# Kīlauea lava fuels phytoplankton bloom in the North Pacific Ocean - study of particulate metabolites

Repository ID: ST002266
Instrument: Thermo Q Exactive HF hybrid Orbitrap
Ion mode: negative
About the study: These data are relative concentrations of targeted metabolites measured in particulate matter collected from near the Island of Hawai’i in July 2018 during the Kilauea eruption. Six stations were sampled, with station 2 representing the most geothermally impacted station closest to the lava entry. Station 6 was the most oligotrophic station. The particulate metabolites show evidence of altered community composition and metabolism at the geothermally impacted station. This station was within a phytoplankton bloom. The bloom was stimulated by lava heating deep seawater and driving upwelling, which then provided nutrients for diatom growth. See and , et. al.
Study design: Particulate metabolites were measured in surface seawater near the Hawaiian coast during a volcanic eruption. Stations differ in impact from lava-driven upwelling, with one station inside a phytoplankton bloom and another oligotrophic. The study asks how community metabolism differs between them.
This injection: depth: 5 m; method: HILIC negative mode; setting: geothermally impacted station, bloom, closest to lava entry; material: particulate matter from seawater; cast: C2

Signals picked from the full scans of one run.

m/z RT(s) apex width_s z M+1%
91.0209 10 2.3e5 10 - -
256.8466 10 2.0e5 9 - -
60.9665 10 2.0e5 7 - -
336.3279 10 1.9e5 123 - -
60.9475 10 1.8e5 13 - -
427.9422 10 1.8e5 5 - -
154.0866 10 1.3e5 91 - -
228.0700 12 2.8e5 19 - -
372.8090 12 1.1e5 5 - -
60.9791 12 1.1e5 10 - -
265.1484 12 4.9e4 6 - -
99.0553 13 9.2e4 12 - -
192.9110 13 2.5e5 17 - -
61.0091 13 1.3e5 11 - -
143.9147 13 1.2e5 18 - -
337.0504 13 7.9e4 6 - -
60.9571 16 1.6e5 20 - -
273.8834 16 9.7e4 17 - -
473.2831 17 9.3e4 17 - -
61.0274 18 1.2e5 5 - -
250.1451 19 1.2e5 77 - -
102.0549 19 9.4e4 17 - -
100.0393 19 6.0e4 12 - -
109.0397 21 3.2e5 6 - -
120.0557 21 1.2e5 6 - -
96.0080 21 7.9e4 8 - -
281.2491 22 6.1e4 11 - -
238.8700 25 1.6e5 11 - -
196.9032 25 1.4e5 28 - -
60.8698 26 3.6e5 6 - -
132.8669 26 7.4e4 17 - -
283.6379 27 1.7e5 49 - -
148.1124 27 1.1e5 30 - -
233.1545 27 8.4e4 18 - -
256.0862 27 7.6e4 13 - -
60.9566 28 2.2e5 28 - -
240.8709 28 2.0e5 70 - -
234.8722 29 1.3e5 73 - -
212.8723 29 1.3e5 16 - -
211.2819 29 1.2e5 12 - -
